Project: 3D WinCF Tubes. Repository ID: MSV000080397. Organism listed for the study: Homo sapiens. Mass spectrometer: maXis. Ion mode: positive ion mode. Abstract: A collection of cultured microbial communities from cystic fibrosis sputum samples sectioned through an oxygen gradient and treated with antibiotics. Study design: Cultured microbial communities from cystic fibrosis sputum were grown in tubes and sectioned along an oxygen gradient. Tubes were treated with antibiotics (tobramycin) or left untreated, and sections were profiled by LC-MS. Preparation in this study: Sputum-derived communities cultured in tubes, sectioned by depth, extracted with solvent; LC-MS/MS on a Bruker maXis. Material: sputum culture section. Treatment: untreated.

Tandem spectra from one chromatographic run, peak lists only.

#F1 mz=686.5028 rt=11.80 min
{"peak_list": [[101.070,9999],[549.495,2287],[280.331,1634],[133.086,1460],[147.119,1460],[187.149,1351],[243.287,1285],[282.281,1263],[575.509,1242],[313.277,1220],[336.244,1155],[265.161,1111],[560.688,1111],[586.446,1111],[684.986,1089],[427.772,1067],[181.118,1024],[453.367,1024],[632.503,1024],[666.415,1024],[503.238,1002],[135.114,980],[531.380,980],[308.958,959],[393.254,937],[616.556,937],[683.504,915],[224.181,893],[353.209,893],[354.331,893],[474.323,871],[559.479,871],[603.451,850],[684.588,850],[622.423,828],[530.341,806]]}

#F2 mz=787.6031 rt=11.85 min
{"peak_list": [[184.073,9999],[787.609,6474],[505.351,1942],[531.361,1920],[211.090,1853],[211.101,1741],[628.532,1673],[127.911,1629],[233.077,1584],[237.008,1562],[297.270,1562],[316.147,1517],[578.510,1339],[629.529,1339],[351.239,1317],[462.752,1295],[164.007,1272],[175.129,1272],[785.594,1272],[167.069,1250],[185.071,1250],[342.303,1250],[135.114,1227],[647.609,1227],[649.503,1227],[319.212,1205],[396.077,1205],[481.222,1183],[123.063,1138],[218.197,1138],[227.118,1138],[228.135,1138],[371.254,1116],[157.126,1094],[275.205,1094],[399.233,1094]]}

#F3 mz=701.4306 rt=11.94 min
{"peak_list": [[645.368,9999],[184.073,5932],[646.367,5039],[563.507,4265],[369.353,3322],[335.219,2793],[647.376,2519],[370.359,2199],[225.155,1168],[304.206,1092],[560.485,1077],[97.097,1047],[99.112,986],[645.445,940],[646.459,926],[119.082,895],[123.113,895],[244.217,880],[381.081,880],[273.258,865],[561.483,865],[147.122,850],[258.237,834],[336.222,834],[564.510,834],[698.447,834],[640.509,820],[701.434,804],[239.238,789],[576.356,789],[137.126,774],[247.243,774],[355.072,774],[455.188,774],[501.445,774],[634.544,774]]}

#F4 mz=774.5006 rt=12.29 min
{"peak_list": [[774.504,9999],[195.002,4409],[184.072,3259],[113.136,2135],[197.089,1994],[313.272,1938],[314.280,1938],[199.011,1826],[772.352,1686],[579.510,1658],[661.609,1658],[153.130,1601],[173.864,1601],[497.877,1601],[522.353,1601],[88.042,1573],[463.376,1573],[109.096,1545],[249.147,1545],[600.601,1545],[323.270,1517],[175.116,1489],[196.008,1461],[276.872,1461],[361.827,1461],[590.482,1461],[109.073,1433],[221.134,1433],[430.934,1405],[597.468,1377],[237.177,1321],[270.241,1321],[325.274,1321],[603.582,1321],[633.475,1321],[397.233,1236]]}

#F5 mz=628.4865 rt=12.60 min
{"peak_list": [[560.499,9999],[561.505,5893],[562.505,1483],[313.270,527],[265.192,464],[561.580,378],[244.244,361],[104.005,349],[109.098,349],[338.272,349],[275.896,344],[90.977,338],[421.036,338],[562.587,332],[117.085,327],[564.508,327],[624.642,327],[239.151,315],[248.240,309],[254.214,309],[532.495,303],[565.703,298],[268.308,292],[561.399,292],[504.452,286],[207.028,281],[445.278,281],[452.384,275],[560.350,275],[324.896,269],[560.190,269],[97.065,263],[337.257,263],[404.774,263],[416.285,263],[145.095,258]]}

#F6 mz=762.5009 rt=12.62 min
{"peak_list": [[762.502,9999],[184.074,6367],[158.963,1837],[185.076,1640],[167.980,1431],[226.949,1181],[760.583,1063],[760.487,1050],[575.510,971],[560.504,958],[480.243,918],[415.239,906],[759.580,906],[187.995,892],[506.261,892],[204.159,879],[441.231,879],[111.115,853],[185.105,853],[90.974,814],[501.414,814],[341.303,774],[124.942,748],[176.978,735],[603.537,735],[327.227,722],[328.246,722],[351.260,709],[214.137,696],[639.517,696],[185.994,682],[227.955,682],[209.159,669],[718.477,669],[573.491,656],[604.060,656]]}

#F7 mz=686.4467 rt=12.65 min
{"peak_list": [[560.503,9999],[561.506,3374],[158.963,1307],[382.398,1272],[243.156,1183],[562.510,1131],[89.058,1113],[184.077,1113],[142.166,1095],[284.808,1042],[468.242,1042],[152.116,1007],[254.054,1007],[547.343,989],[213.201,936],[627.675,936],[478.744,901],[547.472,901],[562.421,901],[531.311,865],[549.475,865],[560.905,865],[591.377,848],[311.187,831],[549.513,831],[441.263,813],[461.333,795],[521.446,795],[211.229,778],[115.970,760],[120.080,760],[388.663,760],[550.492,760],[669.399,760],[242.936,742],[311.292,742]]}

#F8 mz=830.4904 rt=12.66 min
{"peak_list": [[762.501,9999],[226.952,5288],[252.262,3869],[763.502,3750],[264.270,3220],[630.630,2307],[769.499,2259],[352.223,2115],[648.634,2068],[764.518,1899],[465.407,1778],[618.619,1755],[560.501,1731],[199.143,1659],[119.084,1610],[135.116,1587],[163.151,1587],[292.311,1587],[211.200,1538],[158.968,1490],[561.518,1466],[762.615,1466],[579.884,1443],[185.150,1418],[197.082,1418],[764.481,1394],[762.221,1369],[774.494,1369],[166.087,1346],[219.835,1322],[514.501,1322],[549.382,1322],[180.017,1297],[283.269,1297],[595.216,1297],[632.616,1297]]}

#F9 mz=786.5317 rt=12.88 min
{"peak_list": [[124.086,9999],[184.073,3454],[125.086,1866],[125.067,911],[190.023,845],[123.089,778],[216.956,778],[261.177,778],[83.059,722],[189.109,711],[531.365,711],[667.481,689],[164.012,655],[592.004,655],[186.073,644],[374.389,644],[484.362,644],[494.065,644],[287.231,589],[599.480,589],[126.073,578],[83.083,567],[96.085,567],[666.464,567],[248.078,555],[432.805,555],[571.708,555],[560.510,544],[592.546,544],[127.105,533],[509.388,533],[145.089,522],[736.514,511],[118.967,500],[172.104,500],[784.563,500]]}

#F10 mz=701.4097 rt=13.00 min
{"peak_list": [[184.072,9999],[563.501,3891],[564.505,3703],[701.401,2385],[185.075,1422],[177.110,1360],[226.950,1276],[291.213,1234],[297.283,1234],[607.396,1234],[190.026,1171],[109.100,1150],[371.238,1150],[97.097,1130],[107.967,1130],[416.254,1130],[284.291,1109],[408.757,1088],[639.492,1088],[327.249,1067],[563.599,1067],[631.380,1067],[538.495,1046],[115.036,1025],[698.949,1025],[584.415,1004],[643.787,983],[698.540,983],[120.960,920],[302.149,900],[656.510,879],[239.238,857],[288.280,857],[294.292,857],[309.288,857],[262.068,837]]}

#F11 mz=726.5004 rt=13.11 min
{"peak_list": [[685.435,9999],[686.440,4326],[589.520,1079],[687.450,1020],[667.485,603],[542.489,582],[726.499,579],[666.482,435],[683.458,348],[660.608,345],[164.006,342],[723.668,314],[564.499,258],[668.506,255],[563.509,249],[87.041,240],[294.288,240],[149.132,233],[120.985,230],[586.482,230],[543.500,227],[686.348,218],[155.092,208],[606.589,202]]}

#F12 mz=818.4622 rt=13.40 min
{"peak_list": [[184.073,9999],[491.192,2179],[577.516,2142],[578.526,1571],[475.170,1500],[185.078,1339],[375.675,1339],[650.447,1339],[464.197,1322],[472.180,1322],[418.809,1268],[649.453,1250],[657.671,1142],[314.371,1107],[242.149,1089],[757.474,1071],[185.009,1036],[597.647,1036],[265.254,1018],[526.760,1000],[621.409,1000],[729.506,1000],[341.174,982],[473.190,982],[516.201,982],[815.689,982],[754.458,964],[236.910,947],[448.460,947],[536.214,928],[460.185,911],[797.428,911],[756.779,893],[492.181,875],[177.123,857],[537.301,857]]}
